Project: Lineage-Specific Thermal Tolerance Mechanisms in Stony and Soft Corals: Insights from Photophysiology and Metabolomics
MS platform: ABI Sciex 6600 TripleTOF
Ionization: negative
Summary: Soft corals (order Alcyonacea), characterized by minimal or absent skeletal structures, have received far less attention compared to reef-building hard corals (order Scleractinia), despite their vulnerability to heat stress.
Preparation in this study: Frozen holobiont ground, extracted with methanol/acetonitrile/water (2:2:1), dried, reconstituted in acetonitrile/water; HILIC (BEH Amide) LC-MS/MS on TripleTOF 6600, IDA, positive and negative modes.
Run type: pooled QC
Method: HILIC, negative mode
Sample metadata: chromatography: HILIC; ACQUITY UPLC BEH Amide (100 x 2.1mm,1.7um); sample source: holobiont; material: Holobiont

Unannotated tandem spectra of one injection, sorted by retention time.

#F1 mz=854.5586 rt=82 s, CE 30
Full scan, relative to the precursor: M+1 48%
strong (>30%): 117.018 736.534 780.583 854.560
medium (5-30%): 89.024
weak (<5%): 45.036 116.924 303.214 556.454 736.605

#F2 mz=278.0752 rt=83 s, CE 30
strong (>30%): 41.999 153.030
medium (5-30%): 52.020 100.002 109.039 137.033 146.002 149.037 192.038 192.048

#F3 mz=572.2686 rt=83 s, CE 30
strong (>30%): 258.062 275.197 276.202
medium (5-30%): 61.989 112.039 253.088 254.097
weak (<5%): 235.075 321.107 347.232

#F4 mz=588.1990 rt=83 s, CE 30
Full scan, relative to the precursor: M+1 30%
strong (>30%): 399.138
medium (5-30%): 156.064 199.059
weak (<5%): 148.006 210.039 212.054 222.075 226.070 321.073 367.112

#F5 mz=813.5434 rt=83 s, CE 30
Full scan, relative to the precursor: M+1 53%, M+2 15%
strong (>30%): 61.988 813.543
medium (5-30%): 739.491 739.527 753.567
weak (<5%): 399.155 736.548

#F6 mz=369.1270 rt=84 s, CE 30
strong (>30%): 126.056
medium (5-30%): 92.050 140.018 166.014 180.031 184.003 189.070 193.048 212.060 226.070

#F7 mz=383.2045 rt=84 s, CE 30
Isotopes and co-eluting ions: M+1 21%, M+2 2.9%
strong (>30%): 347.258
medium (5-30%): 99.081 138.055 140.031 258.059 347.240 365.267
weak (<5%): 97.030 109.024 120.044

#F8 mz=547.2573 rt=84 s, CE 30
strong (>30%): 251.197 279.124 332.151 422.173
medium (5-30%): 111.010 288.166 474.177 485.232 488.207 503.253

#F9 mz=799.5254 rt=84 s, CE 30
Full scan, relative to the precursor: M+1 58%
strong (>30%): 61.988
medium (5-30%): 725.532 739.516 750.522 750.539 750.567

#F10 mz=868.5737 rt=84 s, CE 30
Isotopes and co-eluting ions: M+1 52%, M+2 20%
strong (>30%): 117.019 750.553 868.572
medium (5-30%): 89.024
weak (<5%): 179.052 794.553

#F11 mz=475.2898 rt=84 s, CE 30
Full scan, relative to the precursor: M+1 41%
strong (>30%): 393.238 448.280
weak (<5%): 78.958 152.993 375.233 446.853

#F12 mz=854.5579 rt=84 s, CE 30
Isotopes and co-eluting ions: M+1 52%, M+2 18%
strong (>30%): 117.019 736.528 780.580 854.560
medium (5-30%): 89.024 750.559
weak (<5%): 45.034 179.055 736.607 750.530

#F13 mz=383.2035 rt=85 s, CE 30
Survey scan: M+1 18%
strong (>30%): 347.258
medium (5-30%): 138.056 365.262
weak (<5%): 95.049 99.083 109.030 111.079 139.043 152.070 258.062

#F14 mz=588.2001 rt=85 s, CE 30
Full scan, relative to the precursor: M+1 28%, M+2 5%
strong (>30%): 399.140
medium (5-30%): 156.065 199.058 222.075
weak (<5%): 124.040 148.006 210.038 212.056 226.074 367.117

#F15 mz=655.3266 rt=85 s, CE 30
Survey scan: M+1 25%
strong (>30%): 117.018 275.201
medium (5-30%): 89.025 253.099 397.122 465.311 466.312 611.168
weak (<5%): 43.022 379.110

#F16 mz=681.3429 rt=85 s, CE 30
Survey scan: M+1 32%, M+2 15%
strong (>30%): 89.025 117.017
medium (5-30%): 45.035 169.059 377.242 492.310 492.351
weak (<5%): 43.020 301.219

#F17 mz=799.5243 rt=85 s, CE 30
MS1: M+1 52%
strong (>30%): 61.988
medium (5-30%): 149.041 301.211 385.123 725.527 737.543 739.546
weak (<5%): 45.992 752.552

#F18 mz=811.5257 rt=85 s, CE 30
strong (>30%): 751.556
medium (5-30%): 61.989 179.059 524.291 631.571 750.536 751.520 793.533
weak (<5%): 119.032

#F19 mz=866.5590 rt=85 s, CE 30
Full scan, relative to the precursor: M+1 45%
strong (>30%): 117.019 748.534 866.562
medium (5-30%): 89.024 792.550 792.565 811.548 839.561
weak (<5%): 568.462 751.540

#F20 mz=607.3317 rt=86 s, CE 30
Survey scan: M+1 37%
strong (>30%): 89.021 117.019 492.341 580.347
medium (5-30%): 240.053 531.168 580.368

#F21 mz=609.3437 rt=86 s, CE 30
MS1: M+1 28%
strong (>30%): 89.023 117.019
medium (5-30%): 96.963 255.221 255.237 259.081
weak (<5%): 43.018 45.035 45.040 98.027

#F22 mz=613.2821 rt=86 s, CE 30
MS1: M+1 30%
strong (>30%): 75.006 103.004 555.275
medium (5-30%): 613.284

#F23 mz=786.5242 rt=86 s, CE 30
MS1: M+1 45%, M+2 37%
strong (>30%): 750.545 786.528
weak (<5%): 179.054 570.490 748.538

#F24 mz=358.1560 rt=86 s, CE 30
strong (>30%): 107.060 142.084 169.050
medium (5-30%): 125.059 143.032
weak (<5%): 97.029 98.099 125.049 142.044 169.094

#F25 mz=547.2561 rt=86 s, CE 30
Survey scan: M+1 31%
strong (>30%): 112.038 251.198 253.088 279.116 288.162 314.142 332.152 474.206 503.234
medium (5-30%): 253.099

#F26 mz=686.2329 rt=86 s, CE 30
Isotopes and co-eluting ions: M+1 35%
strong (>30%): 399.142
medium (5-30%): 148.003 156.068 353.104
weak (<5%): 149.008 153.034 222.083 249.089 321.069 579.208

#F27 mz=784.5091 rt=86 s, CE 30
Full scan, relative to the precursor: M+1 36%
strong (>30%): 365.273 748.533 748.565

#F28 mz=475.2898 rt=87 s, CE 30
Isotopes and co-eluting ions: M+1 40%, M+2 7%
strong (>30%): 393.238 448.280
weak (<5%): 78.959 152.994 208.036 475.295

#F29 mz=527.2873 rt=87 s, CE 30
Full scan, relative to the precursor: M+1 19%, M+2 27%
strong (>30%): 81.036 240.048 464.299 474.283
medium (5-30%): 61.984

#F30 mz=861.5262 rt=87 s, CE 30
strong (>30%): 736.507 834.524
medium (5-30%): 349.204 475.286 698.475 728.546 743.586 746.478 829.565 829.590

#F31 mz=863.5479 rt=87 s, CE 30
strong (>30%): 836.533
medium (5-30%): 458.264 745.590 748.524 751.550
weak (<5%): 660.499 686.507 687.545 744.552 861.545

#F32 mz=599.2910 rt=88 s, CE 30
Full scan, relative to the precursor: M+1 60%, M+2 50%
strong (>30%): 254.088 302.223 303.234 572.351 599.291
medium (5-30%): 87.016 111.019 265.091 303.209 572.336

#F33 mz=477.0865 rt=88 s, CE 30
strong (>30%): 284.269 450.288
medium (5-30%): 78.958 197.011 223.072 392.203 395.248 422.274
weak (<5%): 61.989 449.283

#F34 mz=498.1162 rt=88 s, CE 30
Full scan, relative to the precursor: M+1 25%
strong (>30%): 166.015 212.057 277.112 282.101 309.127 310.084 310.102
medium (5-30%): 143.033 264.047 337.105

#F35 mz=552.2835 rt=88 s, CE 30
strong (>30%): 253.094 254.095 255.226 256.235 363.133 405.264 423.286 552.281
medium (5-30%): 161.046 423.316

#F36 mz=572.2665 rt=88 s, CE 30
strong (>30%): 61.989 258.060 275.199 276.202
medium (5-30%): 253.093 254.093 365.266
weak (<5%): 112.040 235.079 545.402

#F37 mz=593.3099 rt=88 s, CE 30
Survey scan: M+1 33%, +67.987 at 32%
strong (>30%): 566.332
medium (5-30%): 75.011 103.003 275.186 276.200
weak (<5%): 357.194

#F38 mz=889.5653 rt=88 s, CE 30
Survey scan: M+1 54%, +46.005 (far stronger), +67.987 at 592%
strong (>30%): 862.555
medium (5-30%): 712.519 771.598 774.512

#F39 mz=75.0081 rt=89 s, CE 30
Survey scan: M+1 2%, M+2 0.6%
strong (>30%): 44.999

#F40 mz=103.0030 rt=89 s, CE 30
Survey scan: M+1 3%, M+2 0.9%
strong (>30%): 44.997

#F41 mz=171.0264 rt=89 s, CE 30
strong (>30%): 41.009 43.018 52.022 83.050

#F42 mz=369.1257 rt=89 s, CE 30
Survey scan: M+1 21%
strong (>30%): 126.056
medium (5-30%): 98.007 138.055 140.018 180.031 189.071 192.065 197.031 200.035 221.064

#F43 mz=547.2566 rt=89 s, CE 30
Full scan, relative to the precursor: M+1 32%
strong (>30%): 251.200 332.141 422.179 474.204 503.238
medium (5-30%): 111.007 275.197 279.131 288.160 459.253

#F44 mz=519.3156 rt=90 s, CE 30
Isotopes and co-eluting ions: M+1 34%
strong (>30%): 283.262 492.308
medium (5-30%): 142.048 177.034 208.033 276.085 423.286 492.288 519.320
weak (<5%): 282.352

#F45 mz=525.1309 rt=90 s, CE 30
strong (>30%): 156.067 221.023 289.182 332.257 336.222
medium (5-30%): 220.050 250.078 331.261 332.276 335.213

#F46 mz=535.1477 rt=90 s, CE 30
strong (>30%): 248.054 307.252 307.265
medium (5-30%): 61.988 156.063 227.034 253.218 443.245

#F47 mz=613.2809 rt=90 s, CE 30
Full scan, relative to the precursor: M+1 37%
strong (>30%): 75.008 103.003
weak (<5%): 273.185 555.285

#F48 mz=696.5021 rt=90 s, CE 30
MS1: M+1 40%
strong (>30%): 669.496 696.504
weak (<5%): 614.440 669.547 669.603

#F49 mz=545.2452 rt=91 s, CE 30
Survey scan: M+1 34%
strong (>30%): 249.184
medium (5-30%): 253.083 253.092
weak (<5%): 59.016 89.022 144.042 156.064 259.087

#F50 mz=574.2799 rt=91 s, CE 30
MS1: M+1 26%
strong (>30%): 61.988
medium (5-30%): 156.066 185.043 210.040 276.205 278.218 342.117 367.114 385.123
weak (<5%): 277.215

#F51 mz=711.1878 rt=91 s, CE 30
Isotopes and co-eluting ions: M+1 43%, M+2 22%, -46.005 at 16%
strong (>30%): 531.158 607.180 639.203 684.478 684.508
medium (5-30%): 522.281 531.201 535.196 683.503 684.535

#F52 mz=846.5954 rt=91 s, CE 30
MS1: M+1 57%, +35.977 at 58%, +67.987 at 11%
strong (>30%): 657.495 810.639 846.604
medium (5-30%): 335.218 683.490 684.499 727.568 742.586 752.560 812.571

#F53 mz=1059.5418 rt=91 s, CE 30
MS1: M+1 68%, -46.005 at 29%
strong (>30%): 103.001 699.328 699.363 870.586 955.534
medium (5-30%): 75.008 397.138 766.550 846.598 870.542

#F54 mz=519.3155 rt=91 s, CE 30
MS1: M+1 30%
strong (>30%): 283.263 492.306
medium (5-30%): 437.282

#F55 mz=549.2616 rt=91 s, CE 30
strong (>30%): 253.214
medium (5-30%): 253.091 424.193 464.320
weak (<5%): 59.012 61.989 235.071 251.199 360.227 477.243

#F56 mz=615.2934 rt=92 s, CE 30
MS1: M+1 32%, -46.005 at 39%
strong (>30%): 75.008 103.003
weak (<5%): 275.195

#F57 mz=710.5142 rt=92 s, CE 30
strong (>30%): 683.507 710.521
medium (5-30%): 607.161
weak (<5%): 103.000 507.428 607.201 628.460 683.451

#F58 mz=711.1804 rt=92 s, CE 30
strong (>30%): 531.163 607.174 684.509
medium (5-30%): 153.074 522.280 533.186 563.189 607.215 609.211 639.180

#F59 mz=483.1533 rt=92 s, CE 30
strong (>30%): 255.232 347.260
medium (5-30%): 75.011 100.936 103.004 183.041 210.078 250.113 254.098 294.134

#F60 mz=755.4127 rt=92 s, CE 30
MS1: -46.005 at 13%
strong (>30%): 566.327
medium (5-30%): 144.015 566.375 684.488 711.533

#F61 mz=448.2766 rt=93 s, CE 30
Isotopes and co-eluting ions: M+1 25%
strong (>30%): 239.234 393.239
medium (5-30%): 65.999 78.961 148.007 156.064

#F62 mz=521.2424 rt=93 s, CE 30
strong (>30%): 141.017 153.029 293.243 494.299 494.311
medium (5-30%): 112.039 136.009

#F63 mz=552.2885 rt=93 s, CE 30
strong (>30%): 255.234 256.238 423.282
medium (5-30%): 59.010 61.989 153.023 235.081 253.088 254.098 391.253

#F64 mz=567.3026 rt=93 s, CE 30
strong (>30%): 103.004 139.998 152.996 256.074 300.063 331.265 423.290 424.284 442.087 540.303

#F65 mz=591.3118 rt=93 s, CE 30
strong (>30%): 564.327
medium (5-30%): 75.008 78.921 103.000 393.232 402.140 478.275 532.298 567.342
weak (<5%): 559.302

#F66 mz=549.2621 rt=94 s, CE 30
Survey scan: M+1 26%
strong (>30%): 253.215
medium (5-30%): 253.091 464.310
weak (<5%): 59.013 252.205 342.217 360.217

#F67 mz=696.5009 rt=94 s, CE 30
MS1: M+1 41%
strong (>30%): 669.494 696.508
weak (<5%): 614.433 614.459 694.283

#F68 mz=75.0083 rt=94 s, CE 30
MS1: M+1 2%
strong (>30%): 45.003

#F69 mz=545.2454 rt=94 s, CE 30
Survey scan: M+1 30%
strong (>30%): 249.181
medium (5-30%): 253.090
weak (<5%): 59.015 179.049 273.178 276.189

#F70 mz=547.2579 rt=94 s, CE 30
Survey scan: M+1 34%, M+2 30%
strong (>30%): 251.199 503.240
medium (5-30%): 249.185 253.089 332.154 459.252 474.210 475.227 475.249 488.214

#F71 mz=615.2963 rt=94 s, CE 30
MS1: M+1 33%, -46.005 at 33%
strong (>30%): 75.008 103.003
weak (<5%): 275.202

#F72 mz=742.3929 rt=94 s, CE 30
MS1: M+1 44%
strong (>30%): 230.100
medium (5-30%): 103.001 156.065 230.065 553.323 553.357
weak (<5%): 75.012

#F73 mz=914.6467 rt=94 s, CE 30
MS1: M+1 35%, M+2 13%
strong (>30%): 103.003 810.640
medium (5-30%): 724.516 725.503 810.715
weak (<5%): 116.924 725.520 752.529 781.595 810.585

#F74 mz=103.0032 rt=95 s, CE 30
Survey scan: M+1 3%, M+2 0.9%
strong (>30%): 45.000

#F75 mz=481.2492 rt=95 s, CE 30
strong (>30%): 245.042 253.213 481.255
medium (5-30%): 75.007 103.005 143.035 184.061 292.119

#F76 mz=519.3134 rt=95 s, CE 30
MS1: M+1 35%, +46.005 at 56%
strong (>30%): 283.261 492.310
medium (5-30%): 437.265 492.344 519.312
weak (<5%): 152.992 194.045 196.060 208.038 283.234

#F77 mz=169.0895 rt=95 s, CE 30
strong (>30%): 95.056 96.962 97.029

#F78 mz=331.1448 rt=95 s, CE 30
strong (>30%): 41.999 61.992 87.008 114.997 142.010
medium (5-30%): 61.987 174.026 241.070

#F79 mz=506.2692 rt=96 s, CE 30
strong (>30%): 424.277 479.321
medium (5-30%): 148.010 255.227 273.225 317.216 335.218 423.289 479.305
weak (<5%): 273.214

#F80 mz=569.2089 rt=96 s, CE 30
strong (>30%): 253.091 273.183
medium (5-30%): 229.193
weak (<5%): 59.013 161.040 175.147 566.347

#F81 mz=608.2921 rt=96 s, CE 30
strong (>30%): 98.023 226.066 230.100 273.179 493.346 532.175 581.357
medium (5-30%): 171.099 253.088

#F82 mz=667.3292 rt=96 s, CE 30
strong (>30%): 531.150 531.168 607.180
medium (5-30%): 75.012 103.003 463.224 503.162 503.185 563.184 581.253

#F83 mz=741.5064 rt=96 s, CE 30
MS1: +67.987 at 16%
strong (>30%): 741.508
medium (5-30%): 552.336
weak (<5%): 157.007 230.110

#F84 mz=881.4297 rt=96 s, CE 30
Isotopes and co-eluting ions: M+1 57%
strong (>30%): 881.432
medium (5-30%): 369.119 369.134 807.596
weak (<5%): 369.079 503.324

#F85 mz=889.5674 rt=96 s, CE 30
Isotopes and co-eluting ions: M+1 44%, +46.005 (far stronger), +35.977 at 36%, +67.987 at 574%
strong (>30%): 862.563
medium (5-30%): 399.123 774.556 889.576
weak (<5%): 399.147 503.326 770.532

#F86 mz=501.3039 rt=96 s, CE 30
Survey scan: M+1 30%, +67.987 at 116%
strong (>30%): 474.293
medium (5-30%): 419.250
weak (<5%): 78.958 152.994 208.033 501.306

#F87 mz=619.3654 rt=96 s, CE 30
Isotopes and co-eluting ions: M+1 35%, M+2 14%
strong (>30%): 592.353 619.364
medium (5-30%): 560.342
weak (<5%): 103.002 283.249 421.273 451.228 542.302 542.315 617.399

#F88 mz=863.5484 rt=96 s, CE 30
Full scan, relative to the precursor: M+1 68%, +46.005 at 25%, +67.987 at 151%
strong (>30%): 836.535
medium (5-30%): 748.516 863.561
weak (<5%): 592.344 748.485 775.527

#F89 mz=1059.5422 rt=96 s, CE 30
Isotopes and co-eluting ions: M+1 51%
strong (>30%): 1059.542
medium (5-30%): 103.001 397.130 555.272 699.342 766.545 836.517 863.566 955.521
weak (<5%): 301.206

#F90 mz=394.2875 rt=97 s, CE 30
strong (>30%): 124.007 149.028 166.013 332.288 346.264 364.274
medium (5-30%): 177.030 179.033 248.985 289.249

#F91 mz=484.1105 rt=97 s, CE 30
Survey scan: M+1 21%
strong (>30%): 126.059 130.008 152.993 156.064 166.048 210.036 255.235 256.233 406.068
medium (5-30%): 112.040

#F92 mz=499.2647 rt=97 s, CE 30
strong (>30%): 70.028 100.932 130.942 166.013 310.139 417.223 453.120 472.288
medium (5-30%): 148.008 395.242

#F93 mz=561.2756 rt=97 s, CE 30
strong (>30%): 476.305 485.228 503.326 534.380

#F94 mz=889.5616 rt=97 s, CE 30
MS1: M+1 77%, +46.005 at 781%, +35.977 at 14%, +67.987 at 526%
strong (>30%): 862.559
medium (5-30%): 774.539 889.564
weak (<5%): 399.145 700.500 774.580 785.585 785.622 810.640 859.863

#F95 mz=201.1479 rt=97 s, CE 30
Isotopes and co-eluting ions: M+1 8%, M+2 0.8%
strong (>30%): 201.147
medium (5-30%): 59.015 153.128 155.149

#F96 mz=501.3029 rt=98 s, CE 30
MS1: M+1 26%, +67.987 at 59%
strong (>30%): 474.294
medium (5-30%): 419.251
weak (<5%): 78.959 152.996 208.036 265.252 401.247 472.834 501.302

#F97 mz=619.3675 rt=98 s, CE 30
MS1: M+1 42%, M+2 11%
strong (>30%): 592.358 619.367
medium (5-30%): 542.327 560.339
weak (<5%): 103.002 421.274 539.277 560.308 592.428

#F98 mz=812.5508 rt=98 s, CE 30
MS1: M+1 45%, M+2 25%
strong (>30%): 812.545
medium (5-30%): 752.551 785.531 785.554
weak (<5%): 89.026 148.014 466.313 738.489 782.620 785.508

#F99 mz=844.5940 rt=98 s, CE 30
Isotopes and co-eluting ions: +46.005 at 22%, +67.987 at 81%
strong (>30%): 770.566 808.617 812.530 844.585
medium (5-30%): 655.493 740.551 784.592 784.677 794.568 812.582

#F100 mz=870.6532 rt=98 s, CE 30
strong (>30%): 707.495 766.568 810.641
medium (5-30%): 303.226 628.437 681.463 708.511 751.537 751.553 810.598

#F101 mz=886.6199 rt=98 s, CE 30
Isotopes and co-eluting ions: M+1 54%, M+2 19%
strong (>30%): 697.490 782.600 886.624
medium (5-30%): 103.002 723.478 767.560
weak (<5%): 75.007 89.022 153.031 724.515

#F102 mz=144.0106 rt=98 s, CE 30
strong (>30%): 41.004 42.005 43.019 59.017 61.991

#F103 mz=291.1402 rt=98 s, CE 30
strong (>30%): 75.008 103.000 147.041 192.045 232.030 264.059
medium (5-30%): 72.990 161.011 192.060

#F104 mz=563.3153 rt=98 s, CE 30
strong (>30%): 253.086 283.245 327.235
medium (5-30%): 163.018 212.054 355.173 381.016 464.288 503.324 536.281

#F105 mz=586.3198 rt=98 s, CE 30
strong (>30%): 510.197 559.301
medium (5-30%): 147.032 187.023 204.066 272.083 399.147 501.305 510.247 542.216

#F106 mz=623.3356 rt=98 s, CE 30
strong (>30%): 253.089 327.231
medium (5-30%): 165.998 253.099 265.116 283.245 538.303 579.241 596.364
weak (<5%): 177.078

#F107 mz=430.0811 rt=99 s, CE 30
strong (>30%): 61.990 97.035 197.055
medium (5-30%): 179.081

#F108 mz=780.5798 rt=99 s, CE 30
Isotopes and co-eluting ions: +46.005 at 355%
strong (>30%): 780.579
medium (5-30%): 303.230 591.340 609.175 730.566
weak (<5%): 303.243 331.252 331.271 533.189 564.339

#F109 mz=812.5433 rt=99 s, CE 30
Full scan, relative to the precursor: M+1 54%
strong (>30%): 812.552
medium (5-30%): 785.538
weak (<5%): 632.563 632.593 735.503 738.498 752.550 753.483 782.603 809.961

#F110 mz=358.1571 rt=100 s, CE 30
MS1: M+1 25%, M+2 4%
strong (>30%): 142.086
medium (5-30%): 98.097 169.050 169.095
weak (<5%): 107.059 125.019 125.060 134.051 142.049 161.048

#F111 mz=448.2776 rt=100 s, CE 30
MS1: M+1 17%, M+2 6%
strong (>30%): 134.008 228.065 375.226 393.235 393.255 448.272
medium (5-30%): 78.958 148.003 152.997 280.073

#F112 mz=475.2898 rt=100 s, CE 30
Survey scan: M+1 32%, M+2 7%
strong (>30%): 393.238 448.280
medium (5-30%): 152.994
weak (<5%): 78.958 208.036 375.225 475.289

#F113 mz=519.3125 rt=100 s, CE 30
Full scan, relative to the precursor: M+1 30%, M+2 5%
strong (>30%): 283.264 492.305
medium (5-30%): 393.228 437.266 448.277 519.310
weak (<5%): 152.991 208.037 393.249 448.310

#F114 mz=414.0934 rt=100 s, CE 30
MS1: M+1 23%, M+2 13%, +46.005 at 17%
strong (>30%): 61.988 144.012 181.050
medium (5-30%): 59.013 112.037 143.001

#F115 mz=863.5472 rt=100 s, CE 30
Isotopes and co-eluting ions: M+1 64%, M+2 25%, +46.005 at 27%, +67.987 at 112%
strong (>30%): 836.541
medium (5-30%): 748.522 863.546
weak (<5%): 303.239 475.288 836.621 836.914

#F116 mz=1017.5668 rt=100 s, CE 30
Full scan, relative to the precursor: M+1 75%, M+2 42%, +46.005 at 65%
strong (>30%): 655.320 681.346 957.558
medium (5-30%): 275.200 301.216 379.122 397.129 673.342 699.352
weak (<5%): 828.581

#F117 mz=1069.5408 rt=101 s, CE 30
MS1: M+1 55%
strong (>30%): 1069.550
medium (5-30%): 707.350
weak (<5%): 1009.591 1009.623

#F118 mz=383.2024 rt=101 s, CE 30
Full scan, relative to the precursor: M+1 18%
strong (>30%): 138.055 347.253
medium (5-30%): 99.080 109.029 110.004 140.030 152.068 182.049 258.059 365.270
